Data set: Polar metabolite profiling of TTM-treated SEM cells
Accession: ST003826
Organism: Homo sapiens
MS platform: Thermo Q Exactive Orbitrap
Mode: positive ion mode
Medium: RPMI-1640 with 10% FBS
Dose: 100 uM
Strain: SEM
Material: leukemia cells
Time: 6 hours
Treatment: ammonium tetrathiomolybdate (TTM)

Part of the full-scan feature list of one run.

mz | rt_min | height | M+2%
331.003 | 18.73 | 1.0e5 | -
135.102 | 18.74 | 2.4e5 | -
151.097 | 18.74 | 1.5e5 | -
101.071 | 18.76 | 1.3e5 | -
271.152 | 18.76 | 1.3e5 | -
149.060 | 18.76 | 1.0e5 | -
175.119 | 18.78 | 1.4e5 | -
140.972 | 18.80 | 4.0e5 | -
180.964 | 18.80 | 3.8e5 | -
484.845 | 18.80 | 9.7e4 | -
163.076 | 18.80 | 9.6e4 | -
179.036 | 18.82 | 2.8e5 | -
202.922 | 18.82 | 1.0e5 | -
395.996 | 18.82 | 9.8e4 | -
138.092 | 18.84 | 2.0e5 | -
136.112 | 18.84 | 1.3e5 | -
199.170 | 18.84 | 1.2e5 | -
274.171 | 18.84 | 1.0e5 | -
136.022 | 18.86 | 1.9e5 | -
144.921 | 18.86 | 1.5e5 | -
84.911 | 18.86 | 9.3e4 | -
568.786 | 18.88 | 7.5e5 | -
608.805 | 18.88 | 3.1e5 | -
798.752 | 18.88 | 1.5e5 | -
922.752 | 18.88 | 1.5e5 | -
754.787 | 18.88 | 1.5e5 | -
820.734 | 18.88 | 1.4e5 | -
838.768 | 18.88 | 1.3e5 | -
726.792 | 18.88 | 1.2e5 | -
776.768 | 18.88 | 1.1e5 | -
830.783 | 18.88 | 1.1e5 | -
746.801 | 18.88 | 1.0e5 | -
304.249 | 18.88 | 9.6e4 | -
502.814 | 18.90 | 6.5e5 | -
524.822 | 18.90 | 3.3e5 | -
608.778 | 18.90 | 3.0e5 | -
268.903 | 18.90 | 3.0e5 | -
674.750 | 18.90 | 2.9e5 | -
420.333 | 18.90 | 2.5e5 | -
358.854 | 18.90 | 2.5e5 | -
714.769 | 18.90 | 2.5e5 | -
480.858 | 18.90 | 2.5e5 | -
736.751 | 18.90 | 1.8e5 | -
648.823 | 18.90 | 1.6e5 | -
780.716 | 18.90 | 1.1e5 | -
473.266 | 18.90 | 1.1e5 | -
334.875 | 18.92 | 8.3e5 | -
418.857 | 18.92 | 6.1e5 | -
94.930 | 18.92 | 4.4e5 | -
502.840 | 18.92 | 3.4e5 | -
630.786 | 18.92 | 3.2e5 | -
330.877 | 18.92 | 3.0e5 | -
586.822 | 18.92 | 2.8e5 | -
692.786 | 18.92 | 2.8e5 | -
546.805 | 18.92 | 2.4e5 | -
652.768 | 18.92 | 2.1e5 | -
670.805 | 18.92 | 2.1e5 | -
542.859 | 18.92 | 1.9e5 | -
732.805 | 18.92 | 1.6e5 | -
564.841 | 18.92 | 1.6e5 | -
252.049 | 18.92 | 1.3e5 | -
374.868 | 18.92 | 9.6e4 | -
440.839 | 18.94 | 5.1e5 | -
436.842 | 18.94 | 2.1e5 | -
730.744 | 18.94 | 1.4e5 | -
398.847 | 18.94 | 1.4e5 | -
814.725 | 18.94 | 1.2e5 | -
150.128 | 18.94 | 1.1e5 | -
752.726 | 18.94 | 1.1e5 | -
770.759 | 18.94 | 9.8e4 | -
624.752 | 18.96 | 1.6e5 | -
224.913 | 18.98 | 7.7e5 | -
584.760 | 18.98 | 3.9e5 | -
312.893 | 18.98 | 2.9e5 | -
646.760 | 18.98 | 1.9e5 | -
396.875 | 18.98 | 1.7e5 | -
686.779 | 18.98 | 1.7e5 | -
668.743 | 18.98 | 1.6e5 | -
664.797 | 18.98 | 1.4e5 | -
708.761 | 18.98 | 1.4e5 | -
357.860 | 18.98 | 1.1e5 | -
478.796 | 19.00 | 7.9e5 | -
518.788 | 19.00 | 4.5e5 | -
456.814 | 19.00 | 3.4e5 | -
186.919 | 19.00 | 2.6e5 | -
518.814 | 19.00 | 2.3e5 | -
562.778 | 19.00 | 2.0e5 | -
602.797 | 19.00 | 1.9e5 | -
690.724 | 19.00 | 1.6e5 | -
580.814 | 19.00 | 1.5e5 | -
786.735 | 19.00 | 1.1e5 | -
144.936 | 19.00 | 1.1e5 | -
680.769 | 19.00 | 1.1e5 | -
640.726 | 19.00 | 1.0e5 | -
350.849 | 19.02 | 5.9e5 | -
434.831 | 19.02 | 3.6e5 | -
624.778 | 19.02 | 2.1e5 | -
540.797 | 19.02 | 1.8e5 | -
228.910 | 19.02 | 1.7e5 | -
706.698 | 19.02 | 1.3e5 | -
746.718 | 19.02 | 1.2e5 | -
768.699 | 19.02 | 1.0e5 | -
196.938 | 19.02 | 9.3e4 | -
243.981 | 19.04 | 2.8e5 | -
600.734 | 19.04 | 2.6e5 | -
240.887 | 19.04 | 2.1e5 | -
496.832 | 19.04 | 2.0e5 | -
328.867 | 19.04 | 1.8e5 | -
640.752 | 19.04 | 1.7e5 | -
414.821 | 19.04 | 1.7e5 | -
558.832 | 19.04 | 1.5e5 | -
618.770 | 19.04 | 1.2e5 | -
534.788 | 19.04 | 1.2e5 | -
480.794 | 19.04 | 1.1e5 | -
399.252 | 19.04 | 1.1e5 | -
198.923 | 19.04 | 1.1e5 | -
138.920 | 19.04 | 1.0e5 | -
428.797 | 19.05 | 6.9e5 | -
494.770 | 19.05 | 5.3e5 | -
129.139 | 19.05 | 4.8e5 | -
80.954 | 19.05 | 3.0e5 | -
472.788 | 19.05 | 2.5e5 | -
450.805 | 19.05 | 2.5e5 | -
556.770 | 19.05 | 1.7e5 | -
662.734 | 19.05 | 1.6e5 | -
724.734 | 19.05 | 1.5e5 | -
284.877 | 19.05 | 1.5e5 | -
512.806 | 19.05 | 1.5e5 | -
684.717 | 19.05 | 1.4e5 | -
346.851 | 19.05 | 1.3e5 | -
596.788 | 19.05 | 1.2e5 | -
496.768 | 19.05 | 1.2e5 | -
230.140 | 19.05 | 1.1e5 | -
388.805 | 19.07 | 8.6e5 | -
202.893 | 19.07 | 3.2e5 | -
366.823 | 19.07 | 2.9e5 | -
534.762 | 19.07 | 2.7e5 | -
678.708 | 19.07 | 1.5e5 | -
430.795 | 19.07 | 1.4e5 | -
244.884 | 19.07 | 9.7e4 | -
144.934 | 19.09 | 2.9e5 | -
412.848 | 19.09 | 1.3e5 | -
488.762 | 19.09 | 1.2e5 | -
344.841 | 19.09 | 1.1e5 | -
578.752 | 19.11 | 1.6e5 | -
300.812 | 19.11 | 1.2e5 | -
216.868 | 19.13 | 5.3e5 | -
338.807 | 19.13 | 3.9e5 | -
298.814 | 19.13 | 3.8e5 | -
96.928 | 19.13 | 3.0e5 | -
155.107 | 19.13 | 1.4e5 | -
218.866 | 19.13 | 1.3e5 | -
382.797 | 19.13 | 1.3e5 | -
340.805 | 19.13 | 1.2e5 | -
446.769 | 19.13 | 1.0e5 | -
406.777 | 19.13 | 1.0e5 | -
210.090 | 19.13 | 9.7e4 | -
390.802 | 19.15 | 2.1e5 | -
161.905 | 19.15 | 2.0e5 | -
550.736 | 19.15 | 1.6e5 | -
178.874 | 19.17 | 7.2e5 | -
510.744 | 19.17 | 3.5e5 | -
444.771 | 19.17 | 3.2e5 | -
616.708 | 19.17 | 2.0e5 | -
145.170 | 19.17 | 1.4e5 | -
466.780 | 19.17 | 1.3e5 | -
429.241 | 19.17 | 1.2e5 | -
572.744 | 19.17 | 1.2e5 | -
574.807 | 19.17 | 1.1e5 | -
190.050 | 19.17 | 1.0e5 | -
634.744 | 19.17 | 9.4e4 | -
404.779 | 19.19 | 3.0e5 | -
702.753 | 19.21 | 1.5e5 | -
526.718 | 19.21 | 1.3e5 | -
594.726 | 19.21 | 1.2e5 | -
656.726 | 19.21 | 1.2e5 | -
700.690 | 19.21 | 1.1e5 | -
718.726 | 19.21 | 1.1e5 | -
212.213 | 19.23 | 2.1e5 | -
251.055 | 19.23 | 9.9e4 | -
762.691 | 19.23 | 9.5e4 | -
512.742 | 19.23 | 9.5e4 | -
152.048 | 19.37 | 7.6e5 | -
160.181 | 19.37 | 3.5e5 | -
168.139 | 19.37 | 2.4e5 | -
184.061 | 19.37 | 1.7e5 | -
237.197 | 19.37 | 1.6e5 | -
421.175 | 19.37 | 1.1e5 | -
194.118 | 19.39 | 5.2e5 | -
170.118 | 19.39 | 1.3e5 | -
226.181 | 19.39 | 1.3e5 | -
313.144 | 19.39 | 1.2e5 | -
104.107 | 19.39 | 9.9e4 | -
198.149 | 19.41 | 1.1e5 | -
186.197 | 19.51 | 2.2e5 | -
156.139 | 19.51 | 1.4e5 | -
154.045 | 19.57 | 2.6e5 | -
239.149 | 19.73 | 1.8e5 | -
184.074 | 19.73 | 1.6e5 | -
87.092 | 19.73 | 1.4e5 | -
123.056 | 19.73 | 1.4e5 | -
75.100 | 19.75 | 4.6e5 | -
309.228 | 19.75 | 1.2e5 | -
193.134 | 19.83 | 1.7e5 | -
210.101 | 19.85 | 9.7e4 | -
194.085 | 19.87 | 2.0e5 | -
449.339 | 19.91 | 1.0e5 | -
190.108 | 19.93 | 1.1e5 | -
270.149 | 19.95 | 4.0e5 | -
139.018 | 19.95 | 1.5e5 | -
239.140 | 19.97 | 5.4e5 | -
251.186 | 19.97 | 2.7e5 | -
162.076 | 19.97 | 2.2e5 | -
241.155 | 19.97 | 1.2e5 | -
180.045 | 19.97 | 9.5e4 | -
